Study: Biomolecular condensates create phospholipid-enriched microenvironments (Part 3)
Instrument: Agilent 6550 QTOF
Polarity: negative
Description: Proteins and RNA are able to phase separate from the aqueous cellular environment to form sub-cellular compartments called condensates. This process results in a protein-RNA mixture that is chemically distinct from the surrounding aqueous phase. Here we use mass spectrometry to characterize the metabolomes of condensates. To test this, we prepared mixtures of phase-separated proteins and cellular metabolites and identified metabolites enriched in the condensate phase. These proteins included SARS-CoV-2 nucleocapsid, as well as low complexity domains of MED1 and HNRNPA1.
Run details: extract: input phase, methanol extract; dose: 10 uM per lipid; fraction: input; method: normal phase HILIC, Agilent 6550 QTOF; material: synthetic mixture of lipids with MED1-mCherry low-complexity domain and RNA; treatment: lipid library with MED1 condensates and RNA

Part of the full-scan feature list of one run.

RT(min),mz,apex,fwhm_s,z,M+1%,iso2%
0.21,1265.978,3.8e3,8,-,-,-
0.21,1026.925,3.4e3,8,-,-,-
0.28,988.928,3.3e3,4,-,-,-
0.29,994.936,3.8e3,21,-,-,-
0.44,1094.929,3.2e3,15,-,-,-
0.44,1265.977,2.5e3,8,-,-,-
0.61,424.034,3.8e4,4,-,-,-
0.61,372.031,3.7e4,4,-,-,-
0.61,405.024,3.6e4,7,-,-,-
0.61,641.087,3.6e4,15,-,-,-
0.61,126.905,3.4e4,9,-,-,-
0.61,163.001,3.3e4,4,-,-,-
0.61,400.031,3.2e4,4,-,-,-
0.62,431.087,3.6e4,4,-,-,-
0.62,180.990,2.5e4,4,-,-,-
0.64,101.060,2.4e4,6,-,-,-
0.66,223.134,3.8e4,15,-,-,-
0.66,199.170,3.4e4,15,-,-,-
0.67,171.139,3.2e4,14,-,-,-
0.67,143.107,3.1e4,13,-,-,-
0.67,226.993,2.8e4,12,-,-,-
0.67,307.079,2.7e4,7,-,-,-
0.69,215.067,3.9e4,15,-,-,-
0.69,352.217,3.5e4,14,-,-,-
0.69,192.991,3.3e4,14,-,-,-
0.69,277.180,3.3e4,14,-,-,-
0.69,170.992,3.2e4,13,-,-,-
0.69,272.064,3.0e4,12,-,-,-
0.69,154.947,2.8e4,10,-,-,-
0.69,159.066,2.7e4,10,-,-,-
0.70,157.123,3.5e4,14,-,-,-
0.70,171.068,3.0e4,13,-,-,-
0.70,39.004,2.7e4,12,-,-,-
0.70,277.000,2.7e4,7,-,-,-
0.70,142.996,2.7e4,12,-,-,-
0.74,100.004,3.7e4,13,-,-,-
0.74,220.989,3.3e4,14,-,-,-
0.74,244.990,2.8e4,13,-,-,-
0.79,621.130,3.0e4,9,-,-,-
0.87,102.951,3.3e4,4,-,-,-
0.89,421.226,3.5e4,10,-,-,-
0.89,400.896,3.3e4,5,-,-,-
0.90,437.955,3.4e4,20,-,-,-
0.92,728.047,3.3e4,8,-,-,-
0.92,620.874,3.1e4,4,-,-,-
0.94,222.884,3.9e4,19,-,-,-
1.02,665.390,3.4e4,13,-,-,-
1.02,436.961,3.4e4,19,-,-,-
1.02,421.941,3.1e4,19,-,-,-
1.05,489.277,2.7e4,9,-,-,-
1.17,396.146,3.7e4,8,-,-,-
1.17,410.161,2.9e4,6,-,-,-
1.17,625.240,2.3e4,6,-,-,-
1.19,298.035,3.2e4,8,-,-,-
1.19,375.976,3.0e4,5,-,-,-
1.19,152.987,2.3e4,8,-,-,-
1.19,982.992,2.0e4,8,-,-,-
1.20,417.073,3.8e4,12,-,-,-
1.20,282.040,3.3e4,8,-,-,-
1.20,340.045,2.1e4,7,-,-,-
1.22,194.990,3.1e4,17,-,-,-
1.22,197.049,2.8e4,7,-,-,-
1.22,130.993,2.4e4,13,-,-,-
1.22,244.989,1.9e4,12,-,-,-
1.22,211.027,1.8e4,4,-,-,-
1.22,359.002,1.5e4,10,-,-,-
1.24,200.003,3.8e4,4,-,-,-
1.24,140.986,3.8e4,4,-,-,-
1.24,183.033,3.8e4,4,-,-,-
1.24,185.014,3.3e4,4,-,-,-
1.24,447.092,2.2e4,4,-,-,-
1.24,213.043,2.1e4,4,-,-,-
1.24,326.993,1.8e4,11,-,-,-
1.24,192.992,1.6e4,12,-,-,-
1.24,441.008,1.2e4,4,-,-,-
1.25,155.071,3.6e4,6,-,-,-
1.25,218.986,3.4e4,8,-,-,-
1.25,490.987,3.3e4,5,-,-,-
1.25,342.005,2.6e4,9,-,-,-
1.25,199.061,2.5e4,4,-,-,-
1.25,202.989,2.5e4,8,-,-,-
1.25,276.995,2.0e4,12,-,-,-
1.25,175.061,1.9e4,4,-,-,-
1.25,373.011,1.7e4,12,-,-,-
1.25,180.990,1.3e4,5,-,-,-
1.27,155.866,3.3e4,12,-,-,-
1.27,245.986,2.2e4,11,-,-,-
1.27,376.060,2.2e4,7,-,-,-
1.27,340.005,1.9e4,5,-,-,-
1.27,273.133,1.7e4,5,-,-,-
1.28,737.329,3.9e4,6,-,-,-
1.28,692.338,3.5e4,6,-,-,-
1.28,765.365,2.4e4,5,-,-,-
1.28,1035.995,2.3e4,11,-,-,-
1.28,962.326,2.0e4,4,-,-,-
1.30,716.299,1.5e4,5,-,-,-
1.32,714.301,3.1e4,9,-,-,-
1.32,183.003,2.8e4,8,-,-,-
1.32,955.987,2.8e4,5,-,-,-
1.32,562.225,2.3e4,4,-,-,-
1.32,958.055,2.2e4,4,-,-,-
1.32,487.117,2.1e4,4,-,-,-
1.32,660.235,2.1e4,6,-,-,-
1.32,818.487,2.1e4,7,-,-,-
1.32,206.012,2.1e4,29,-,-,-
1.32,757.313,2.0e4,5,-,-,-
1.32,630.207,1.9e4,5,-,-,-
1.32,943.373,1.7e4,4,-,-,-
1.32,309.006,1.3e4,7,-,-,-
1.32,415.208,1.3e4,6,-,-,-
1.33,597.177,2.1e4,4,-,-,-
1.33,356.172,1.5e4,8,-,-,-
1.35,159.067,1.4e4,5,-,-,-
1.35,218.965,1.3e4,7,-,-,-
1.37,479.224,2.6e4,5,-,-,-
1.37,564.344,2.1e4,5,-,-,-
1.37,250.146,1.5e4,4,-,-,-
1.37,241.143,1.4e4,8,-,-,-
1.37,310.174,1.2e4,8,-,-,-
1.38,596.333,2.8e4,6,-,-,-
1.38,440.004,2.1e4,10,-,-,-
1.38,132.900,1.5e4,18,-,-,-
1.40,415.008,3.0e4,10,-,-,-
1.40,397.000,2.0e4,8,-,-,-
1.42,530.250,3.0e4,6,-,-,-
1.43,860.534,3.4e4,8,1,58,-
1.43,546.251,1.9e4,5,-,-,-
1.43,303.995,1.5e4,4,-,-,-
1.45,486.228,3.8e4,14,1,35,-
1.45,686.420,3.1e4,7,-,-,-
1.45,315.209,2.8e4,6,-,-,-
1.45,700.436,2.5e4,6,-,-,-
1.45,355.062,2.3e4,8,-,-,-
1.45,197.049,1.4e4,15,-,-,-
1.45,152.988,1.2e4,4,-,-,-
1.45,193.087,1.2e4,8,-,-,-
1.47,535.246,3.5e4,7,-,-,-
1.47,365.246,3.2e4,9,-,-,-
1.47,551.241,3.2e4,9,-,-,-
1.47,165.979,3.0e4,8,-,-,-
1.47,362.172,2.5e4,6,-,-,-
1.47,182.983,2.3e4,17,-,-,-
1.47,367.242,1.3e4,4,-,-,-
1.48,341.161,3.7e4,8,-,-,-
1.48,271.228,3.7e4,4,-,-,-
1.48,545.186,3.6e4,6,-,-,-
1.48,305.188,3.4e4,5,-,-,-
1.48,157.124,3.0e4,7,-,-,-
1.48,323.997,2.6e4,8,-,-,-
1.48,354.009,1.7e4,8,-,-,-
1.48,137.892,1.2e4,15,-,-,-
1.50,386.284,2.9e4,6,-,-,-
1.50,351.048,2.9e4,5,-,-,-
1.50,449.240,2.7e4,5,-,-,-
1.50,341.270,2.5e4,9,-,-,-
1.50,330.161,2.4e4,9,-,-,-
1.50,343.133,2.0e4,6,-,-,-
1.50,327.181,1.9e4,15,-,-,-
1.50,185.013,1.8e4,19,-,-,-
1.50,488.237,1.7e4,8,-,-,-
1.50,138.984,1.4e4,12,-,-,-
1.50,431.312,1.4e4,5,-,-,-
1.50,347.199,1.4e4,4,-,-,-
1.52,420.179,3.5e4,3,-,-,-
1.52,313.238,3.1e4,9,-,-,-
1.52,349.212,2.4e4,9,-,-,-
1.52,418.272,2.0e4,10,-,-,-
1.52,351.224,1.9e4,4,-,-,-
1.52,554.273,1.6e4,4,-,-,-
1.52,311.221,1.5e4,4,-,-,-
1.52,479.013,1.4e4,4,-,-,-
1.52,361.144,1.3e4,4,-,-,-
1.52,434.269,1.3e4,7,-,-,-
1.53,209.155,3.1e4,4,-,-,-
1.53,223.134,2.2e4,19,-,-,-
1.53,285.207,1.9e4,5,-,-,-
1.53,234.158,1.9e4,5,-,-,-
1.53,499.100,1.7e4,14,-,-,-
1.53,237.149,1.6e4,6,-,-,-
1.53,130.993,1.5e4,6,-,-,-
1.53,310.105,1.3e4,13,-,-,-
1.53,346.009,1.2e4,8,-,-,-
1.55,402.278,3.4e4,6,-,-,-
1.55,420.023,2.8e4,7,-,-,-
1.55,207.139,2.5e4,20,-,-,-
1.55,363.159,2.5e4,7,-,-,-
1.55,351.041,2.4e4,7,-,-,-
1.55,422.295,2.2e4,8,-,-,-
1.55,329.036,2.1e4,16,-,-,-
1.55,422.020,2.0e4,6,-,-,-
1.55,118.993,2.0e4,7,-,-,-
1.55,621.129,1.9e4,12,-,-,-
1.55,436.281,1.9e4,9,-,-,-
1.55,241.144,1.9e4,7,-,-,-
1.55,214.970,1.8e4,14,-,-,-
1.55,201.994,1.7e4,15,-,-,-
1.55,300.010,1.7e4,5,-,-,-
1.55,347.007,1.6e4,19,-,-,-
1.55,219.103,1.6e4,6,-,-,-
1.55,301.030,1.6e4,7,-,-,-
